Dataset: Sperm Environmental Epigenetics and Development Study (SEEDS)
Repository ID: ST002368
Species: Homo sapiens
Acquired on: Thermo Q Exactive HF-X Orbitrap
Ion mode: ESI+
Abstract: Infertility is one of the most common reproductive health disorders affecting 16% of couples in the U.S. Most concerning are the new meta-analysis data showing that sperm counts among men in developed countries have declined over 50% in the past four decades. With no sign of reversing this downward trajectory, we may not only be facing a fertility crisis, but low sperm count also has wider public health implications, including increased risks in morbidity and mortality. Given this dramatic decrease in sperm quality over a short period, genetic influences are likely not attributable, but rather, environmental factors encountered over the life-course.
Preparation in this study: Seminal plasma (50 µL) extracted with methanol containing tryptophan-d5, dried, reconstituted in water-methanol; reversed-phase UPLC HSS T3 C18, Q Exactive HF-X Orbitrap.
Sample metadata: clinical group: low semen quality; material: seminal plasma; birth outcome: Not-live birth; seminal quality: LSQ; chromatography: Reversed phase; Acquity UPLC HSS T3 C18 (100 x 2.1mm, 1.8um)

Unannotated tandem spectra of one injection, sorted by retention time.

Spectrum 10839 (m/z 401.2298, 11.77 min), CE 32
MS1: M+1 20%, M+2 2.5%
strong (>30%): 401.230
weak (<5%): 383.218

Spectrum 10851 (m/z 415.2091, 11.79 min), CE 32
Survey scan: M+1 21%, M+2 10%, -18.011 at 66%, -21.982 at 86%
strong (>30%): 415.207
medium (5-30%): 397.195
weak (<5%): 355.188 114.103 95.085

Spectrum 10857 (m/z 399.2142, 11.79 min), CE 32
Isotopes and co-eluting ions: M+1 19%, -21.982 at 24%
strong (>30%): 399.213
medium (5-30%): 381.207
weak (<5%): 95.086 81.070 372.243 84.081 86.097

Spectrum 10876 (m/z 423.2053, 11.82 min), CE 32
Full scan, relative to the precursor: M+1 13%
strong (>30%): 391.178 409.188 329.142 373.169
medium (5-30%): 423.207 355.158 303.169
weak (<5%): 347.157 267.091 311.132 337.148 285.105 241.074 391.299 391.057

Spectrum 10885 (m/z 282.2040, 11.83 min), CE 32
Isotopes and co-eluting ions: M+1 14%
strong (>30%): 250.178 282.204

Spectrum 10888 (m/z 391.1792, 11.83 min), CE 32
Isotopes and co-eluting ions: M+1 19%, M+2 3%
strong (>30%): 391.180 373.168
medium (5-30%): 267.091 303.167 355.158 241.076 149.023 285.102
weak (<5%): 223.065 329.135 243.093 249.080 377.194 56.965 293.109 301.150 189.005 167.036

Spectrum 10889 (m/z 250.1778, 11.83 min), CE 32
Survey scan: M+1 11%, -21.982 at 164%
strong (>30%): 250.178
weak (<5%): 250.299

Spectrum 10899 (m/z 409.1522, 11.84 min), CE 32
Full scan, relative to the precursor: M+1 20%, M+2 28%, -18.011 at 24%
strong (>30%): 391.149 189.005
medium (5-30%): 373.155 185.013 174.990 170.995 177.021 203.023 167.003 191.038 221.046 311.079 243.053 407.137 223.023 140.984 377.161 211.026

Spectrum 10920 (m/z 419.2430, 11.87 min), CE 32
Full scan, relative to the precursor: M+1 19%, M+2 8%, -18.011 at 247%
strong (>30%): 419.244
medium (5-30%): 401.210 387.227 341.209 369.215 323.205 371.156
weak (<5%): 375.244 400.722 317.175 417.156 225.129 81.070 391.716 383.207 313.220 405.946 56.965

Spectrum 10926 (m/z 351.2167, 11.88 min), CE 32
strong (>30%): 351.220 333.202
medium (5-30%): 315.197 218.869 322.959 202.874 304.942 220.884 297.183 253.123 111.080 217.124
weak (<5%): 200.857

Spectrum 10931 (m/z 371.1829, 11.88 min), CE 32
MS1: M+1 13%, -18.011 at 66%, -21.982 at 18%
strong (>30%): 353.174
medium (5-30%): 357.196 283.126 349.913 318.209 271.123 313.047 81.069

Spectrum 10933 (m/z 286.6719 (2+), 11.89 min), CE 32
strong (>30%): 394.297 85.029 162.022 116.017 144.012 84.960 220.884 162.112
medium (5-30%): 395.299 60.081 218.868 240.868 148.597 324.217 159.080 271.890 118.073 109.100

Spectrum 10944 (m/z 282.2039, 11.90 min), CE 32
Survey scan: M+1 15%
strong (>30%): 250.178 282.204

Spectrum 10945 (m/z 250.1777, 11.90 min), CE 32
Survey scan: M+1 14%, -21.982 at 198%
strong (>30%): 250.178
weak (<5%): 62.548

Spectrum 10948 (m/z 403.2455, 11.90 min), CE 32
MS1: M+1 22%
strong (>30%): 403.245
weak (<5%): 385.232

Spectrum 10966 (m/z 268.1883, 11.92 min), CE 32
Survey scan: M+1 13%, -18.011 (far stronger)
strong (>30%): 268.189 250.178
weak (<5%): 136.062 84.960

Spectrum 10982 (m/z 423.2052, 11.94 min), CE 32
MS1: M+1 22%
strong (>30%): 391.179 409.190
medium (5-30%): 373.167 293.102
weak (<5%): 405.195 355.157 303.163 281.106 267.090 275.095

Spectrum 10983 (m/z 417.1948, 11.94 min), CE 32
strong (>30%): 357.204 399.187
medium (5-30%): 385.202 381.175 371.154 397.204 357.299
weak (<5%): 415.208 315.158 355.175 293.111 301.078 389.164 133.070 56.928 86.118

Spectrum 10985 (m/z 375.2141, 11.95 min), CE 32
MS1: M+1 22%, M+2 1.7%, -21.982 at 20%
strong (>30%): 375.214
weak (<5%): 357.206

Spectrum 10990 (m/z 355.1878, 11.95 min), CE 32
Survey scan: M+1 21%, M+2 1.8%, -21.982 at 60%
strong (>30%): 355.188
weak (<5%): 354.982

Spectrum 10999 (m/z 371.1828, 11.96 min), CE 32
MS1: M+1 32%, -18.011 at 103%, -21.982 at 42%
strong (>30%): 371.179
medium (5-30%): 353.169
weak (<5%): 183.034 263.096 245.090 81.070 56.965 322.955 218.868 165.023 283.133 202.878

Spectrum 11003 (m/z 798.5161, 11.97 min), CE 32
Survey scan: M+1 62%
strong (>30%): 446.290 798.516 780.508
medium (5-30%): 762.497
weak (<5%): 81.070 319.213 234.150 400.282 86.096 246.151 274.219 69.070 448.311 67.054 95.086

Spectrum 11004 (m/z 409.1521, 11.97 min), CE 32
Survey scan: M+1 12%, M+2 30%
strong (>30%): 391.162 373.163 265.075 395.172
medium (5-30%): 407.138 185.012 203.023 189.006 363.140 130.999 377.173 174.991 156.984 391.042 119.872 69.070

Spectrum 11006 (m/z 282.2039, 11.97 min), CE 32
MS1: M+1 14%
strong (>30%): 250.178 282.204

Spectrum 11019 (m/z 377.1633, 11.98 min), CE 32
strong (>30%): 345.137 363.148 237.044 247.101
medium (5-30%): 279.090 265.112 359.227 56.965 261.078 229.090 327.128 297.102 139.007 219.033 77.969 116.993 172.050 255.055

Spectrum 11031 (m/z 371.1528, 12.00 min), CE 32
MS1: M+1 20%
strong (>30%): 371.156
medium (5-30%): 353.143
weak (<5%): 183.033 165.022 56.965 263.100 245.089 261.081 298.086 316.096 197.048 201.043 185.048 335.130 357.186 297.079 227.073 167.036

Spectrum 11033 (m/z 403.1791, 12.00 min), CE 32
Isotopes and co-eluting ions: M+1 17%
strong (>30%): 371.153 389.163
medium (5-30%): 353.142
weak (<5%): 183.033 165.023 263.099

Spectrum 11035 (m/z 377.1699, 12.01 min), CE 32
strong (>30%): 359.224 345.138 363.149 77.969 116.992 172.048
medium (5-30%): 247.101 279.092 237.043 265.109 171.039 56.965 261.078 297.100 229.090 149.989 327.134 151.006

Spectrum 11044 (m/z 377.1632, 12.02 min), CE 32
strong (>30%): 377.160 359.222
medium (5-30%): 345.136 116.992 77.969 363.148 172.047
weak (<5%): 341.208 279.088 247.102 171.039 237.044 265.111

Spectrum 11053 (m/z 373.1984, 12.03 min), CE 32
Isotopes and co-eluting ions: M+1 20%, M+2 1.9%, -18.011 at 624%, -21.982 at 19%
strong (>30%): 373.199
weak (<5%): 355.190

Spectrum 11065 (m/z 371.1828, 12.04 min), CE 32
strong (>30%): 353.166
medium (5-30%): 183.035 165.023 56.965 322.957 357.203 302.823 119.930 283.131 302.752 263.094 171.032 62.073 347.406 56.916

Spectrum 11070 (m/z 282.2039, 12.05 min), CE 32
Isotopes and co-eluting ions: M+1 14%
strong (>30%): 250.178 282.204

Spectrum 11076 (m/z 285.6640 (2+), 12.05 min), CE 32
strong (>30%): 130.086 162.113 285.663 289.122 234.150 98.060 231.134 144.102 76.039 85.028
medium (5-30%): 145.066 196.577 116.017 95.085 271.122 81.070 69.070 84.960

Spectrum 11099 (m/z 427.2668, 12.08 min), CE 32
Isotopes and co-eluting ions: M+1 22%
strong (>30%): 427.270
weak (<5%): 269.052 231.034 373.158 409.187 391.167 371.155 251.035 417.724 409.722 389.158 93.070 418.725 418.229 130.050 222.148 81.070 112.113

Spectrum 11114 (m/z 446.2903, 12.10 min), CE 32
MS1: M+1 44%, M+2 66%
strong (>30%): 446.295
medium (5-30%): 428.225
weak (<5%): 404.250 400.290 81.070 427.729 248.168 321.186 148.007 358.242 246.151 348.219 93.069 143.168 69.070

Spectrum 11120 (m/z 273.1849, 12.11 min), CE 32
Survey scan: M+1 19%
strong (>30%): 273.182 227.180
medium (5-30%): 157.101 171.117 129.070 203.107 143.086 185.133 245.190 131.086 217.122 91.054 117.070 93.070
weak (<5%): 255.171 147.117 105.070 189.091

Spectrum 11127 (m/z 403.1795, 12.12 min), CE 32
strong (>30%): 371.151 385.243 389.157
medium (5-30%): 353.142 373.166 394.253

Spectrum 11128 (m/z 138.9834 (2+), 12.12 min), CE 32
strong (>30%): 66.147 64.864 79.201 115.245

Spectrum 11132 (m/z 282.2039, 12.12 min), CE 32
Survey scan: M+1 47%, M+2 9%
strong (>30%): 250.178 282.205

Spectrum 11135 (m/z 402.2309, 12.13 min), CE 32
strong (>30%): 384.218 201.151 247.158 303.218 260.164 362.247 95.086 203.181 81.070 371.158 189.164 280.751
medium (5-30%): 122.028 91.055 61.949

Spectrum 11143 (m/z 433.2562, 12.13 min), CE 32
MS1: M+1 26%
strong (>30%): 433.256
weak (<5%): 415.256 401.206 345.163

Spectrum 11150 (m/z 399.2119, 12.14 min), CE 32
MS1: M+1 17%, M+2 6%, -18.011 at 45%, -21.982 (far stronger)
strong (>30%): 399.213 381.202
weak (<5%): 299.123 359.219 363.193 173.056 341.212

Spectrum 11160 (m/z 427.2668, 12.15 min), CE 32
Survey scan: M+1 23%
strong (>30%): 427.268
weak (<5%): 395.162 373.167 409.221 391.186 413.173

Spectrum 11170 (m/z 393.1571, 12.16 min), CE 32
strong (>30%): 375.185
medium (5-30%): 357.174 305.180 379.205 321.140 267.086 149.025 241.075 323.186 223.065 150.027 361.193 225.083 303.167
weak (<5%): 187.008 205.019

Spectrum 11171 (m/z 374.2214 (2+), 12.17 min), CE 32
strong (>30%): 356.185 357.198 655.526 59.852
medium (5-30%): 218.619 68.723 58.921 65.975

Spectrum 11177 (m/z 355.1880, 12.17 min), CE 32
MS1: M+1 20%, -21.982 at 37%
strong (>30%): 355.188
weak (<5%): 354.982

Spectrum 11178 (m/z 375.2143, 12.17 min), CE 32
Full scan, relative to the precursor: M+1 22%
strong (>30%): 375.214
weak (<5%): 357.203

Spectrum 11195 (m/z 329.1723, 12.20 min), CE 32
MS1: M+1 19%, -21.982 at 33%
strong (>30%): 329.172
weak (<5%): 311.163

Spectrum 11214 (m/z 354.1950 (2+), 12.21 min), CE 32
strong (>30%): 303.163 373.168 391.179 321.174
medium (5-30%): 347.193 263.200 81.070 329.184 299.201 374.170 304.166 93.070 273.184 67.054 119.085 245.192 392.185 133.102

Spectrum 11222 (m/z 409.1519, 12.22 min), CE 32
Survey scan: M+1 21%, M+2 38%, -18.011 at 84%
strong (>30%): 391.168 185.011 265.072 373.169
medium (5-30%): 203.022 131.001 377.176 209.011 319.118 363.150 303.165 183.033 355.157 189.008 165.023 237.043 143.000 181.017

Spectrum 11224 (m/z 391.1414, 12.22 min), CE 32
strong (>30%): 373.169 303.164 265.068
medium (5-30%): 165.022 321.176 355.158 329.210 185.011 183.034 377.193 239.059 221.047 347.189 283.076 193.018 181.016 211.029 247.112

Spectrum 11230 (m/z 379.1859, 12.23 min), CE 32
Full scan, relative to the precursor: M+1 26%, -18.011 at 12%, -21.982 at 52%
strong (>30%): 361.169 377.190
medium (5-30%): 347.132 269.114 359.178 365.147 135.003 161.018 201.051
weak (<5%): 295.133 187.035 199.034 239.068 171.039 277.088 271.128 341.161 67.055

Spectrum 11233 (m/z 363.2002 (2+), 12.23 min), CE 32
strong (>30%): 363.203 331.156
medium (5-30%): 349.167 327.230 345.230 313.173 85.065 303.161 391.180 373.170 169.099 712.882 321.183 277.159 78.759 60.379 59.893 167.465

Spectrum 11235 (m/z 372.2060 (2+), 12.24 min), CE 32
strong (>30%): 301.214 358.198 354.180 319.225
medium (5-30%): 120.497

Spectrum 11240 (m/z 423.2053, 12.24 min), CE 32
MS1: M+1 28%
strong (>30%): 391.179 373.167 409.188
medium (5-30%): 303.164 321.175 265.067 355.154 183.034 239.059
weak (<5%): 221.048 387.219 165.023 283.081 179.039 199.027 247.107 185.048 347.200

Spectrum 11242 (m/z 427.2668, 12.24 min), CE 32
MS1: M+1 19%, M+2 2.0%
strong (>30%): 427.267
weak (<5%): 395.187

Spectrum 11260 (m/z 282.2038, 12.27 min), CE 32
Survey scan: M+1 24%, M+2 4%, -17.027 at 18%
strong (>30%): 250.178 282.205

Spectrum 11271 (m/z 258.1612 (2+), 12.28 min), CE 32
strong (>30%): 85.028 162.112 148.596 212.947 141.589 243.937 211.963
medium (5-30%): 227.452 200.014 69.070 394.296 145.967 324.223 338.232 57.070 218.867 270.167 83.086

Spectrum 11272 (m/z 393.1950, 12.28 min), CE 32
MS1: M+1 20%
strong (>30%): 331.150 375.197 349.169 361.156
medium (5-30%): 318.125 379.172 347.151 340.166 189.091

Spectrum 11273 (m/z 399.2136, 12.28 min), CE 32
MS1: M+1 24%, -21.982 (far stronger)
strong (>30%): 399.213
medium (5-30%): 381.199
weak (<5%): 84.081 340.252 302.775 100.943 69.917 321.119 61.893
